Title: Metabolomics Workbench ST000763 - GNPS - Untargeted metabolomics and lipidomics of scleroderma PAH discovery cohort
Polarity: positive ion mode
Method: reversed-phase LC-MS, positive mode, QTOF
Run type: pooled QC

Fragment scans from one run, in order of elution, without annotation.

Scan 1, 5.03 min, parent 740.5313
strong (>30%): 740.5409
medium (5-30%): 698.5329 697.5232 88.1133
weak (<5%): 738.1996 722.5181 722.4918 699.5283 680.5459 639.4510 638.4490 617.4067 515.4645 514.4545 385.2831 350.3410 282.2795 184.0770

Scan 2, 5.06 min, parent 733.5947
strong (>30%): 675.5432
medium (5-30%): 733.5934 184.0737
weak (<5%): 657.5327

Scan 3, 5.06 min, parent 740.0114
strong (>30%): 697.5257 638.4497
medium (5-30%): 740.0120 722.5224 720.5166 709.0181 698.5264 639.4525 617.4161 616.4043 514.4581 88.1148
weak (<5%): 722.4949 709.5287 699.5523 695.2938 680.4906 616.4266 515.4700 515.4434 282.2787 146.9790

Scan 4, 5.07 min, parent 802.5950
strong (>30%): 802.5902 784.5840
medium (5-30%): 184.0727

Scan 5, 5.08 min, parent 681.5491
strong (>30%): 681.5514 622.4786
medium (5-30%): 621.3127 498.4893
weak (<5%): 679.3921 639.3259 622.3228 565.2537 509.1881 492.4805 468.4787 453.1197 335.1795 186.0797 185.0772 184.0717

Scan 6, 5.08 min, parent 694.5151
strong (>30%): 694.5178 579.5353
medium (5-30%): 492.4764
weak (<5%): 692.2959 677.5542 677.5054 664.9884 664.9531 659.6029 659.5177 654.4316 624.4040 475.4706 474.4680 448.7868 407.2830 280.2595 253.2598 86.0971 74.0967

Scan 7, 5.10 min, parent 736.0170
strong (>30%): 736.0211 715.4665 697.5325 678.5065 618.1869 595.4717
medium (5-30%): 719.5098 706.0116 705.5114 705.4858 698.5172 677.5670 677.5430 677.4715 676.4635 514.4467 413.2655 184.0717 104.1111
weak (<5%): 591.4395

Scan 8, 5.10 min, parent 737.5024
strong (>30%): 737.5123 679.5106 184.0747
medium (5-30%): 706.5134 698.5178 697.5569 697.5358 697.5085 679.4886 678.5062 639.4366 638.4631 596.4672 579.5446 514.4496 413.2593 347.2650 185.0758 117.1014
weak (<5%): 735.1541 720.5267 698.5342

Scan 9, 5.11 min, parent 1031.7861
strong (>30%): 1031.7838 697.5170
medium (5-30%): 1001.4891 969.4297 857.5657 856.5841 825.6073 708.4035 700.4844 699.5284 697.5402 680.3621 641.3653 639.3224 623.3199 622.3080
weak (<5%): 514.4611

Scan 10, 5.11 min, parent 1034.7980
strong (>30%): 644.2991 643.2975 413.2715
medium (5-30%): 965.3327 965.3120 895.2220 699.5255 698.5190 697.5327 643.3331 643.2621 414.2789 414.2662
weak (<5%): 985.8949 981.7158 974.5318 930.5128 698.5433 638.4519 638.4341 514.4611 413.2989

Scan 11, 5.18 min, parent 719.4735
strong (>30%): 719.4778 702.4461 219.1745 184.0729
medium (5-30%): 496.2778
weak (<5%): 683.5462 646.3964 125.0026

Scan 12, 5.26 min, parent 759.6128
strong (>30%): 701.5607
medium (5-30%): 759.6040 184.0737
weak (<5%): 742.5358 308.2976

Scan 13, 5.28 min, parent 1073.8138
strong (>30%): 1073.8138 723.5429
medium (5-30%): 724.5513 664.4700
weak (<5%): 850.5319 725.5700 665.4703 540.4941 540.4750

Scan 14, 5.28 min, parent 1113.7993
strong (>30%): 1113.7943 723.5456
medium (5-30%): 1096.6879 725.5564 724.5626 724.5386 723.4512 664.4535 592.5189
weak (<5%): 1110.2698 1083.2930 1082.7943 1082.6844 1078.6687 1053.9335 802.5402 802.4722 726.5071 714.5303 699.5276 664.4789 540.4683

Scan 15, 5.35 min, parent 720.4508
strong (>30%): 621.3426
medium (5-30%): 313.1390 100.1145
weak (<5%): 718.1611 685.5705 391.3019 391.2851 184.0726 88.1146

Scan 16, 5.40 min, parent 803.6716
strong (>30%): 744.4659 620.4705 413.2663
medium (5-30%): 803.6635 598.4960 184.0732
weak (<5%): 786.5078 745.5645 743.4508 619.4708 301.1403 146.9829

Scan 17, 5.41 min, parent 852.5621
strong (>30%): 852.5676 575.5043
medium (5-30%): 835.5297 834.6020
weak (<5%): 184.0720

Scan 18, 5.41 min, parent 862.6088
strong (>30%): 862.6097 804.5491
medium (5-30%): 775.5724 184.0719
weak (<5%): 844.6135 802.5504 802.4957 777.5363 774.5649 711.5302 602.4978 520.4963 416.2751 415.2730 414.2698 413.2638

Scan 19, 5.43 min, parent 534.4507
strong (>30%): 534.4566 88.1134
medium (5-30%): 517.2217 439.1201 397.0376 88.0784
weak (<5%): 499.2354 475.2904 427.0958 413.2714 397.0573 307.1158 143.1583 59.0622

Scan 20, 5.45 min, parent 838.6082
strong (>30%): 838.6073 780.5531
medium (5-30%): 820.6183 753.5247 184.0728
weak (<5%): 755.5552 694.4503 693.4520 570.4675 548.4791

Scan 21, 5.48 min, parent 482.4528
strong (>30%): 464.4493 264.2683
medium (5-30%): 465.3842 446.4315 297.1501 283.1765 282.2772 252.2673
weak (<5%): 465.4758 465.4424 465.4216 464.4869 434.4391 405.3692 247.2380 236.2304 200.2032 133.0822 95.0882 89.0591 82.0610 67.0582

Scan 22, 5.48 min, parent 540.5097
strong (>30%): 540.5103
medium (5-30%): 459.4075 133.0887 59.0631
weak (<5%): 102.1280 89.0569 88.1173 88.1093

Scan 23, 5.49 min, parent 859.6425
strong (>30%): 413.2670
medium (5-30%): 469.3624 469.3242
weak (<5%): 777.5206 777.4962 776.5275 731.5518 718.4432 411.9668 184.0731

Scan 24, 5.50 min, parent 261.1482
strong (>30%): 261.1513 201.0183 160.0333 159.0352 141.0092 140.0002 98.9754
medium (5-30%): 201.0600 159.0167 158.9954 99.9842 88.1109

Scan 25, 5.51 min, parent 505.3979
strong (>30%): 505.4004 59.0625
medium (5-30%): 487.4569 371.3173 219.1755
weak (<5%): 470.3877 447.3586 445.4098 445.3636 418.2076 392.2943 391.2878 269.2142 149.0264 115.0877

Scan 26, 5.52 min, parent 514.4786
strong (>30%): 514.4850 88.1125
medium (5-30%): 413.2627
weak (<5%): 479.4388 456.3516 415.2019 363.3426 121.1020 100.1118 88.0775

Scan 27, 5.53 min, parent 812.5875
strong (>30%): 812.5940 794.6031 754.5384
medium (5-30%): 752.5219 184.0724
weak (<5%): 794.5009 780.5263 777.5767 753.5371 753.4600 727.5632 703.5071 693.4449 627.5333 571.4598 569.4550 547.4809 421.2720 146.9817

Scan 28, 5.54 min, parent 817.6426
strong (>30%): 800.5283 730.5384 219.1750
medium (5-30%): 632.3353 470.2313 184.0732 179.1066
weak (<5%): 782.5089 758.4747 754.5244 744.4465 688.4167 688.3894 582.3505 564.3325 536.3491 526.2840 318.1822 308.1292 234.1949 233.1886 220.1799

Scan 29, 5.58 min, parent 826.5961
strong (>30%): 808.5846
medium (5-30%): 767.4565 643.4687 184.0732
weak (<5%): 621.4893

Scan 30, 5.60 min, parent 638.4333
strong (>30%): 638.4323 621.3110
medium (5-30%): 565.2444 509.1860 88.1137
weak (<5%): 636.2933 453.1258 335.1788 279.1148 271.2058 223.0518

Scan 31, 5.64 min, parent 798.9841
strong (>30%): 778.5650 392.2823 391.2881 184.0728
medium (5-30%): 719.4465 712.4843 595.4925 595.4615 573.4819 167.0356 149.0209

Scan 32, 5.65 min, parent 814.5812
strong (>30%): 756.5543
medium (5-30%): 184.0742
weak (<5%): 755.4694 631.4733

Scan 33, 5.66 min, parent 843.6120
strong (>30%): 756.5538
medium (5-30%): 184.0737
weak (<5%): 59.0636

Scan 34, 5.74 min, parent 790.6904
strong (>30%): 703.5735 184.0735
medium (5-30%): 782.5571 781.5573
weak (<5%): 783.5659 780.5493 778.5379 757.5566 756.5534 685.5674 601.5217

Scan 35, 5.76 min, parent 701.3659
strong (>30%): 184.0735
medium (5-30%): 683.5516
weak (<5%): 125.0005

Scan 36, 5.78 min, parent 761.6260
strong (>30%): 703.5728
medium (5-30%): 761.6247 184.0733
weak (<5%): 685.5598

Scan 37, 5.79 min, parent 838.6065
strong (>30%): 780.5519
medium (5-30%): 838.6078 184.0735
weak (<5%): 820.6144 578.5275

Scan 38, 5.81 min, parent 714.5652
strong (>30%): 703.5692 573.4861 184.0731
medium (5-30%): 704.5714 666.4777 542.4850
weak (<5%): 707.5403 706.5294 685.0174 667.5114 667.4854 543.4871 520.5069 502.5089 311.2534

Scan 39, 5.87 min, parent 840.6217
strong (>30%): 782.5698
medium (5-30%): 840.6212 184.0736

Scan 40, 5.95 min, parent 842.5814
strong (>30%): 842.5765 784.5726
medium (5-30%): 783.5722 752.5762 184.0734
weak (<5%): 829.5493 824.6446 754.5482 753.5873 751.5795 692.4887 659.4924 617.4479 569.5132 565.5186 544.3403 502.2922 361.2744 185.0752

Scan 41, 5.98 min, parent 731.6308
strong (>30%): 185.0765 184.0739
medium (5-30%): 713.5880 186.0780
weak (<5%): 729.2572 124.9998

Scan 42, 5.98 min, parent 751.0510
strong (>30%): 692.4984 568.5050
medium (5-30%): 751.0480
weak (<5%): 749.1990 648.4706 549.5220 504.3489 478.3346 184.0807 146.9851

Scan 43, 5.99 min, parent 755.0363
strong (>30%): 696.4692 695.4634 572.4758 571.4706
medium (5-30%): 705.5891 600.5102 550.4909 549.4904 184.0744 146.9833
weak (<5%): 755.0325 753.1282 737.6055 727.5951 727.5699 571.5088 498.2972 440.2184 439.2151 125.0046

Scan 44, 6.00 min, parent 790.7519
strong (>30%): 732.5536 369.3529
medium (5-30%): 404.3911 184.0739
weak (<5%): 790.7446 649.5193 386.3776

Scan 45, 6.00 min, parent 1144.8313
strong (>30%): 828.5627 769.4824 754.5261 729.5903 727.5741 645.4994
medium (5-30%): 829.5703 828.6051 828.5239 807.5811 806.5940 806.5566 755.5356 754.5719 752.5785 732.5581 728.5811 645.4799 184.0641

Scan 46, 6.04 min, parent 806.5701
strong (>30%): 806.5643
medium (5-30%): 803.9932 184.0721
weak (<5%): 623.5016 550.3284 496.3388 478.3272 185.1676 185.0643 184.9620 184.8573 124.9997 86.0977

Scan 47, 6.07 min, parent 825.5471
strong (>30%): 767.5768 550.3266 478.3273 184.0733
medium (5-30%): 822.5771 809.6208 809.5872 808.5652 807.5557 806.5634 783.5807 766.4995 765.5668 765.4926 740.5704 739.5746 697.4291 642.5187 623.4999 609.5144 463.3389 143.1552

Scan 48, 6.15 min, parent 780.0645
strong (>30%): 760.5739 759.5720 758.5677 184.0730
medium (5-30%): 721.4744 597.4852 185.0762
weak (<5%): 761.5776 575.5030 186.0787 146.9807

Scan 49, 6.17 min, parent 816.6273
strong (>30%): 758.5690
medium (5-30%): 184.0732
weak (<5%): 627.5294

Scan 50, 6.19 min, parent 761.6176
strong (>30%): 186.0776 185.0762 184.0730
medium (5-30%): 759.1438 187.0806
weak (<5%): 124.9997

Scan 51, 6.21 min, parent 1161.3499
strong (>30%): 1161.3455 806.5663 782.5723 781.5574 780.5528 759.5702 758.5721
medium (5-30%): 807.5658 805.5595 804.5602 784.5840 783.5647 760.5798 721.4684 184.0737
weak (<5%): 808.5769 785.6190 785.5816 747.5007 746.5704 746.4702 597.4885

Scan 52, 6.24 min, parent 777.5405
strong (>30%): 746.5878 502.3289 478.3284 184.0747
medium (5-30%): 770.5980 769.5608 768.5433 758.5835 747.5740 718.5378 718.4993 710.4896 664.2760 649.9164 649.4199 637.4266 636.5069 594.5238 592.5331 575.5033 478.2611 185.0762

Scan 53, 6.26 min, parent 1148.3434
strong (>30%): 808.5908 784.5791 780.5460 758.5643
medium (5-30%): 1148.3269 806.5801 785.5945 759.5837 693.5506 692.5685 184.0742
weak (<5%): 806.5180 786.5833 785.5474 783.5797 780.6016 760.5986 759.5631 754.5151 747.5586 704.5579 693.5738

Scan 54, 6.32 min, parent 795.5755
strong (>30%): 795.5842 784.5859
medium (5-30%): 785.5838 747.4938 623.4998 184.0735
weak (<5%): 790.5714 787.5945 786.5933 748.4978 624.5060 601.5171 185.0767 146.9809

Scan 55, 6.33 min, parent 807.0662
strong (>30%): 748.4949 747.4915 624.5051 623.5026 184.0734
medium (5-30%): 807.0621 787.5842 786.5961 785.5873 784.5890 647.5034 602.5226 601.5167 146.9823
weak (<5%): 805.0280 804.9830 788.5888 787.6221 771.4985 185.0760 86.0967

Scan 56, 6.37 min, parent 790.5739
strong (>30%): 790.5676 649.5178
medium (5-30%): 184.0733
weak (<5%): 550.3235

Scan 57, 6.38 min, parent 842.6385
strong (>30%): 784.5843
medium (5-30%): 842.6345 184.0734

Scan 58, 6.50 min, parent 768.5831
strong (>30%): 768.5875 579.5338
medium (5-30%): 184.0727
weak (<5%): 766.1372 751.5497 627.5262 482.3601 327.2899 125.0000 86.0981

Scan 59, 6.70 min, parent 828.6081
strong (>30%): 828.6108
medium (5-30%): 770.6031 184.0728
weak (<5%): 769.5166

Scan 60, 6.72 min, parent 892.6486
strong (>30%): 892.6589 834.6005
medium (5-30%): 874.6700 810.5869 184.0735
weak (<5%): 874.7031 874.6323 836.6140 833.5831 832.5413 827.6688 792.5961 750.5141 568.5681 550.5653

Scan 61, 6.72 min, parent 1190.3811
strong (>30%): 1190.3920 810.5991 808.5845 786.6014 760.5755
medium (5-30%): 834.6014 833.5990 832.5750 811.6227 811.5968 809.6074 809.5698 787.5984 786.6399 784.5817 782.5505 775.5333 770.6022 761.5916 749.5061 184.0696
weak (<5%): 771.6093

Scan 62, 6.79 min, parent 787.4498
strong (>30%): 185.0758 184.0735
medium (5-30%): 785.0905 125.0010
weak (<5%): 604.5381 525.3751 524.3720 184.9629 184.8568 86.0988

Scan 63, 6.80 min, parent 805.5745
strong (>30%): 805.5740
medium (5-30%): 786.6015 506.3599 502.3300
weak (<5%): 803.0102 789.5994 787.6046 765.4689 746.5422 718.5785 665.4575 664.2668 663.9377 663.4686 663.4381 603.5350 577.5144 507.3672 504.3070 503.3358 185.0761 184.0750
